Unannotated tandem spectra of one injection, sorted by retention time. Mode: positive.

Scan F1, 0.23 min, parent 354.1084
85.0281/12 | 97.0275/13 | 127.0385/29 | 143.0188/33 | 144.0211/8 | 145.0472/11 | 155.0185/18 | 157.0349/6 | 161.0293/18 | 167.0183/14 | 173.0287/33 | 174.0422/8 | 183.0510/11 | 185.0291/26 | 191.0425/7 | 192.0556/9 | 197.0304/7 | 203.0396/36 | 215.0404/13 | 221.0501/21 | 227.0394/8 | 233.0490/7 | 239.0628/23 | 240.0623/8 | 245.0503/100 | 246.0515/18 | 247.0484/8 | 257.0489/8 | 263.0617/98 | 264.0630/22 | 265.0608/14 | 275.0598/98 | 276.0642/18 | 277.0638/14 | 287.0634/9 | 305.0705/17

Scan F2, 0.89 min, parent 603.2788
144.0790/5 | 146.0593/9 | 159.0889/3 | 188.0705/100 | 189.0737/12 | 205.0959/31 | 206.1001/6

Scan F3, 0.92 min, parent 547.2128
146.0576/15 | 159.0897/4 | 188.0706/100 | 189.0749/11 | 205.0980/23 | 323.1248/5 | 345.1296/4

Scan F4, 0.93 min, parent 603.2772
146.0588/12 | 159.0902/4 | 188.0703/100 | 189.0729/12 | 205.0967/36 | 206.0972/3

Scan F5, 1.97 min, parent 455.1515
85.0282/6 | 97.0264/4 | 127.0380/4 | 139.0390/11 | 145.0489/6 | 158.0583/4 | 291.0861/5 | 296.1105/6 | 455.1516/100

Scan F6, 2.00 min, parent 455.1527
85.0280/5 | 123.0444/9 | 127.0393/7 | 139.0392/11 | 145.0505/9 | 207.0721/5 | 296.1139/11 | 455.1523/100

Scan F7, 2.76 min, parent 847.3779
432.1764/15 | 432.6774/7 | 435.1834/100 | 436.1863/18 | 437.1859/3

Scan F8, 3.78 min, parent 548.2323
133.1012/7 | 145.0501/5 | 151.0375/8 | 175.1490/14 | 189.0940/3 | 191.0674/5 | 200.0431/7 | 207.1012/9 | 287.1139/9 | 365.0277/5 | 377.0186/4 | 383.1461/8 | 494.0048/4 | 545.2004/100 | 546.2029/50

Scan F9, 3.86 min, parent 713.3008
137.0602/3 | 365.1028/12 | 423.0556/3 | 713.3006/100

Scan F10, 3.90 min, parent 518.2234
81.0353/5 | 97.0277/6 | 106.0286/49 | 107.0317/6 | 109.0275/25 | 124.0396/67 | 125.0425/12 | 127.0378/9 | 140.0683/12 | 250.0704/59 | 251.0788/5 | 252.0783/7 | 268.0821/100 | 269.0853/13 | 286.0934/9 | 430.1353/12

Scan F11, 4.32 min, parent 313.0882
92.0494/4 | 108.0432/26 | 141.0542/7 | 154.0602/13 | 155.0663/7 | 156.0115/29 | 156.0768/100 | 157.0491/4 | 157.0792/8 | 173.0560/9 | 218.0230/11 | 230.0775/5 | 245.1039/9 | 311.0809/23

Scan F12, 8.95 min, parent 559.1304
223.0677/6 | 224.0673/6 | 225.0493/8 | 226.0403/5 | 285.0069/7 | 286.0061/4 | 287.0075/9 | 299.0611/5 | 301.0581/12 | 302.0623/5 | 356.0671/5 | 357.0631/18 | 358.0665/7 | 373.1024/7 | 559.1309/100

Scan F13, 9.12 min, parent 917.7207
184.0750/2 | 261.2162/2 | 319.2220/6 | 320.2299/2 | 597.4872/4 | 599.4987/8 | 601.5136/2 | 637.4784/8 | 638.4966/2 | 639.4755/2 | 780.5501/5 | 915.6937/2 | 917.7182/100

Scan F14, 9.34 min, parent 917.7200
135.1152/1 | 184.0743/3 | 261.2185/2 | 301.2093/2 | 319.2276/5 | 597.5043/2 | 598.4886/2 | 599.5071/4 | 600.5026/2 | 621.4902/2 | 622.4835/2 | 637.4834/6 | 638.4852/4 | 780.5544/2 | 877.7151/2 | 915.7055/2 | 917.7221/100

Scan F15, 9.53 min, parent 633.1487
91.0567/4 | 121.1039/3 | 167.0570/6 | 223.0618/8 | 224.0632/4 | 225.0596/11 | 226.0425/6 | 277.2174/4 | 281.0499/5 | 282.0510/4 | 283.0492/5 | 285.0083/8 | 286.0114/5 | 287.0074/7 | 299.0627/17 | 300.0637/4 | 301.0561/10 | 302.0615/5 | 355.0675/11 | 356.0730/11 | 357.0676/20 | 358.0638/9 | 359.0673/5 | 360.0288/6 | 361.0303/6 | 371.1040/4 | 373.1034/4 | 633.1510/100

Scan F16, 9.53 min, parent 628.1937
167.0550/6 | 223.0628/64 | 224.0637/14 | 225.0430/41 | 227.0430/5 | 266.9991/7 | 281.0505/13 | 285.0081/58 | 286.0145/6 | 287.0115/6 | 297.0807/8 | 299.0634/70 | 300.0602/16 | 301.0597/15 | 341.0209/7 | 342.0154/6 | 355.0704/100 | 356.0724/33 | 357.0688/18 | 358.0718/12 | 359.0276/32 | 360.0298/15 | 361.0275/5 | 371.1019/22 | 372.1021/12 | 373.0764/7 | 429.0898/9 | 430.0905/6 | 625.0368/6

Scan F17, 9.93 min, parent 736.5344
184.0733/5 | 482.3047/1 | 736.5348/100

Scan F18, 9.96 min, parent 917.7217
135.1182/1 | 184.0724/1 | 203.1856/1 | 261.2209/1 | 262.2287/1 | 263.2319/1 | 301.2135/1 | 319.2235/6 | 320.2250/1 | 597.4910/2 | 598.4907/2 | 599.5071/5 | 600.5051/3 | 601.5165/2 | 621.4852/2 | 622.4886/1 | 635.4617/1 | 637.4808/9 | 638.4857/4 | 639.4900/2 | 736.5441/1 | 757.5926/1 | 877.7297/1 | 878.7292/2 | 879.7421/1 | 880.7534/1 | 915.6493/1 | 915.7020/3 | 917.7216/100

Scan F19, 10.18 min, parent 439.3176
173.0204/57 | 439.3222/100

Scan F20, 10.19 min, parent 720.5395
184.0736/12 | 308.2977/11 | 577.5221/5 | 623.5006/4 | 720.5394/100

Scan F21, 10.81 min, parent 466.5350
214.2497/1 | 242.2896/2 | 466.5349/100

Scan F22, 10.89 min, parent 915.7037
95.0849/1 | 179.1401/2 | 261.2166/1 | 277.2152/2 | 317.2078/13 | 319.2271/3 | 320.2258/1 | 597.4948/2 | 599.5092/6 | 600.5012/3 | 601.5249/2 | 602.5145/1 | 603.5360/1 | 613.4875/1 | 614.4800/3 | 615.4966/3 | 616.4972/1 | 617.5061/2 | 621.4792/2 | 635.4648/7 | 636.4729/2 | 637.4791/7 | 638.4757/1 | 639.4871/2 | 911.7194/1 | 912.7368/2 | 915.7062/100

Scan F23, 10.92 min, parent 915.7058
149.1347/2 | 179.1442/1 | 261.2203/3 | 317.2060/10 | 318.2149/1 | 319.2250/6 | 337.2792/1 | 595.4760/2 | 597.4850/2 | 599.5071/5 | 600.5070/4 | 601.5161/2 | 602.5336/2 | 613.4807/2 | 614.4891/1 | 615.5015/4 | 617.5191/1 | 621.4835/1 | 635.4660/7 | 636.4705/5 | 637.4812/8 | 911.7301/2 | 912.7391/3 | 913.7568/2 | 915.7053/100

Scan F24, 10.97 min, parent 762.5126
95.0871/5 | 120.9654/53 | 121.1033/5 | 145.9974/5 | 164.0080/100 | 182.0182/5 | 184.0734/52 | 185.0771/5 | 263.2327/5 | 439.2237/16 | 457.2311/8 | 599.5027/52 | 600.5090/17 | 601.5207/7 | 621.4883/80 | 622.4901/33 | 623.4957/9 | 639.4983/5 | 719.4704/42 | 720.4670/17 | 721.4686/5 | 762.5065/64

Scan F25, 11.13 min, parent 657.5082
339.2792/4 | 657.5073/100

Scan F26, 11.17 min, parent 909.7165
95.0876/7 | 179.1424/13 | 277.2193/29 | 317.2102/28 | 335.2175/7 | 461.3643/11 | 485.3592/12 | 541.3868/6 | 557.3826/6 | 575.5045/11 | 597.4811/16 | 598.4874/7 | 599.5002/22 | 600.5102/13 | 613.4799/37 | 614.4847/29 | 615.4949/15 | 616.4965/7 | 629.4800/8 | 630.4738/6 | 635.4617/21 | 656.4998/17 | 688.4906/7 | 739.5828/16 | 740.5902/12 | 741.5959/9 | 769.6050/18 | 770.6074/10 | 821.6284/90 | 822.6283/56 | 823.6356/26 | 891.7098/44 | 892.7130/39 | 893.7227/10 | 907.6990/18 | 909.7153/100

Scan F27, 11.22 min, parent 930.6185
99.0803/4 | 203.1259/4 | 475.2879/6 | 476.2827/4 | 575.4987/5 | 576.5037/8 | 589.4794/5 | 591.3666/3 | 595.4788/6 | 599.5049/7 | 601.5266/4 | 613.4785/5 | 615.4863/5 | 649.4142/4 | 655.4913/3 | 707.4457/5 | 708.4457/3 | 847.5958/3 | 847.6472/8 | 927.7350/3 | 928.6099/4 | 928.7244/5 | 930.6208/100

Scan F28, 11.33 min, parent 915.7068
277.2165/2 | 317.2101/9 | 318.2046/2 | 319.2263/2 | 595.4395/2 | 595.4772/2 | 599.5001/2 | 600.5103/3 | 603.5416/2 | 614.4885/2 | 615.4836/2 | 635.4658/11 | 636.4717/4 | 637.4643/2 | 822.6104/2 | 823.6314/4 | 824.6478/2 | 893.7144/3 | 911.6956/2 | 911.7360/2 | 912.7413/3 | 915.7070/100

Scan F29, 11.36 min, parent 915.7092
263.2387/2 | 317.2079/17 | 318.2202/2 | 595.4743/5 | 599.5129/2 | 600.5195/3 | 601.5179/2 | 613.4602/2 | 614.4973/2 | 615.4879/2 | 635.4667/11 | 636.4698/3 | 822.6298/2 | 823.6227/2 | 824.6305/2 | 893.7032/2 | 911.7224/3 | 912.7302/2 | 915.7063/100

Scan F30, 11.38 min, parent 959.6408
533.3363/3 | 591.3619/4 | 649.4135/7 | 707.4558/5 | 765.5004/5 | 823.5392/5 | 957.1821/5 | 959.6409/100

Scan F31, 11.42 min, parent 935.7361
335.2194/9 | 487.3749/9 | 595.4744/11 | 596.4827/8 | 613.4852/6 | 653.4844/5 | 655.4868/7 | 682.5169/7 | 765.6028/6 | 766.6026/6 | 767.6164/7 | 795.6182/10 | 819.6295/12 | 847.6442/100 | 848.6509/59 | 849.6494/18 | 850.6689/7 | 917.7239/34 | 918.7394/21 | 919.7326/11 | 931.6567/6 | 933.7252/22 | 935.7335/75

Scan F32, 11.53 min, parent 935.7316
277.2151/4 | 317.2040/8 | 335.2216/7 | 487.3703/4 | 595.4802/8 | 601.5154/7 | 602.5220/6 | 623.4937/7 | 653.4822/10 | 655.5029/6 | 714.4921/5 | 795.6176/9 | 796.6085/7 | 805.6121/5 | 817.6260/6 | 819.6370/7 | 835.6351/8 | 845.6273/5 | 846.6350/6 | 847.6423/100 | 848.6479/53 | 849.6474/20 | 917.7181/30 | 918.7278/24 | 919.7384/9 | 933.7125/14 | 935.7346/78

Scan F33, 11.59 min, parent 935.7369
333.2095/4 | 335.2212/11 | 336.2203/5 | 337.2627/4 | 567.3992/6 | 601.5208/5 | 615.4637/5 | 635.4608/6 | 637.4723/4 | 653.4706/6 | 655.4941/5 | 682.5192/7 | 683.5246/5 | 696.5327/5 | 765.6006/6 | 766.6097/5 | 767.6187/5 | 795.6124/17 | 819.6495/7 | 835.6519/6 | 846.6414/5 | 847.6442/100 | 848.6459/50 | 849.6444/19 | 917.7282/45 | 918.7254/29 | 919.7210/6 | 933.7115/14 | 935.7383/77

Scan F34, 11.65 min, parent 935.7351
317.2058/7 | 335.2213/10 | 475.2992/4 | 485.3662/4 | 601.5219/9 | 602.5227/4 | 613.4866/6 | 615.4962/4 | 616.5056/4 | 623.5023/5 | 637.4731/5 | 638.4686/4 | 653.4711/6 | 654.4760/4 | 655.4938/6 | 682.5161/10 | 683.5195/4 | 695.5148/4 | 765.5938/7 | 766.6066/10 | 767.6061/6 | 795.6222/7 | 796.6141/8 | 819.6439/9 | 835.6365/6 | 846.6352/4 | 847.5352/5 | 847.6439/100 | 848.6499/53 | 849.6544/17 | 850.6560/4 | 917.7257/38 | 918.7222/20 | 919.7388/6 | 933.7078/9 | 935.7322/68

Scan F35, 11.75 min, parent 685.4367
609.4003/1 | 685.4369/100

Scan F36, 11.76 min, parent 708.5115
439.2018/12 | 440.2103/4 | 495.2681/83 | 496.2712/26 | 497.2773/4 | 551.3297/98 | 552.3333/35 | 553.3383/9 | 607.3916/100 | 608.3945/46 | 609.4011/8 | 663.4552/86 | 664.4595/42 | 665.4594/11

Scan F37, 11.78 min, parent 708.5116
439.2036/13 | 495.2666/63 | 496.2688/23 | 497.2762/5 | 551.3293/100 | 552.3327/34 | 553.3369/7 | 607.3909/95 | 608.3946/47 | 609.4003/4 | 663.4549/87 | 664.4605/38 | 665.4612/8

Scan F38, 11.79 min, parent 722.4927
439.2047/7 | 495.2657/41 | 496.2695/11 | 551.3285/47 | 552.3325/16 | 553.3315/4 | 607.3915/43 | 608.3959/19 | 609.3976/3 | 663.4549/34 | 664.4572/17 | 665.4578/4 | 685.4366/100 | 686.4386/33

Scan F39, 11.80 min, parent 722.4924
439.2045/9 | 495.2669/46 | 496.2695/11 | 551.3292/45 | 552.3340/15 | 553.3291/3 | 607.3912/40 | 608.3961/17 | 609.3911/4 | 663.4542/24 | 664.4598/12 | 685.4371/100 | 686.4406/31

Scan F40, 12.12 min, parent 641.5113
359.2537/5 | 641.5137/100

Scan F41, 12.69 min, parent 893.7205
184.0743/4 | 319.2247/5 | 597.4902/3 | 613.4880/5 | 637.4756/3 | 891.6976/5 | 893.7255/100

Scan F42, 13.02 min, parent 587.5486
585.4589/2 | 587.5502/100

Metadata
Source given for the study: food metagenome
Acquired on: maXis
Study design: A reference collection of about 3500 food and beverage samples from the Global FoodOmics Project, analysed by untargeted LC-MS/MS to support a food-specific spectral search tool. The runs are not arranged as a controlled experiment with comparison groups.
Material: food and beverage
Method: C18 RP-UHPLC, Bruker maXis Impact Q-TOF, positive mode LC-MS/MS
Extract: ethanol
Title: Global Foodomics dataset 3500
Keywords: food
